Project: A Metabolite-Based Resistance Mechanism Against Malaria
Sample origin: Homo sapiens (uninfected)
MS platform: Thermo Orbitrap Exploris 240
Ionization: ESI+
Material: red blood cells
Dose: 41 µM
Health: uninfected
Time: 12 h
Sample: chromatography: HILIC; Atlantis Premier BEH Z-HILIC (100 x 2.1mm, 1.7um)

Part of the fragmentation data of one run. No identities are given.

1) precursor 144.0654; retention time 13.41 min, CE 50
peaks <- data.frame(mz = c(144.0652, 72.0808, 98.0599, 84.0812, 127.8591),
  ab = c(999, 750, 290, 273, 220))

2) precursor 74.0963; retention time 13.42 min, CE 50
peaks <- data.frame(mz = c(74.0964, 46.0651),
  ab = c(999, 105))

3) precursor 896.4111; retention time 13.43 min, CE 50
peaks <- data.frame(mz = c(520.9584),
  ab = c(999))

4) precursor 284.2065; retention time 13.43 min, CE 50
peaks <- data.frame(mz = c(228.4391, 73.3276, 63.8065),
  ab = c(999, 760, 720))

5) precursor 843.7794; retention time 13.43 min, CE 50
peaks <- data.frame(mz = c(494.5859, 735.3260, 734.5635, 616.6482, 772.4415, 432.4382, 785.1993, 519.6904, 615.9994, 817.5507, 833.4636, 612.2698, 654.7939, 831.2679, 438.2394, 403.0218, 604.2515),
  ab = c(999, 920, 916, 898, 841, 823, 822, 820, 785, 780, 777, 757, 750, 733, 722, 715, 713))

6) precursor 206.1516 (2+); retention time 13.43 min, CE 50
peaks <- data.frame(mz = c(206.1535, 228.4151, 52.0980, 112.3608, 163.0524, 195.0427, 217.7801, 76.0454),
  ab = c(999, 392, 364, 364, 347, 333, 318, 312))

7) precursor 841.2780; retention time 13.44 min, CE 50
peaks <- data.frame(mz = c(654.3595, 767.4494, 466.2647, 628.3240),
  ab = c(999, 813, 685, 656))

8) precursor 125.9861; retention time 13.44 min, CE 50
peaks <- data.frame(mz = c(108.0444, 40.1577, 50.4278, 56.1892, 49.9505),
  ab = c(999, 254, 250, 248, 243))

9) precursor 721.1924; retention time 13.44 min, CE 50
peaks <- data.frame(mz = c(110.0717, 86.0966, 84.0808, 120.0815, 161.8837, 129.1024, 79.9549, 566.8118, 98.8958, 108.9999),
  ab = c(999, 706, 475, 467, 387, 364, 356, 350, 338, 324))

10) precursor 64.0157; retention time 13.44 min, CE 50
peaks <- data.frame(mz = c(55.5500),
  ab = c(999))

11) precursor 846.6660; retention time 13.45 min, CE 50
peaks <- data.frame(mz = c(110.0712, 129.1022, 120.0815, 205.5411, 237.7018, 109.3779, 211.3082),
  ab = c(999, 220, 132, 119, 118, 115, 105))

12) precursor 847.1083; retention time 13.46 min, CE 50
peaks <- data.frame(mz = c(718.5632, 563.4373, 539.7211, 838.6052, 725.1685, 833.6803, 579.9301, 433.2710, 400.0821, 652.9780, 413.4246, 601.3791, 468.3030, 529.2613, 501.0031, 418.0546),
  ab = c(999, 979, 968, 959, 953, 870, 863, 831, 805, 803, 802, 802, 795, 786, 780, 775))
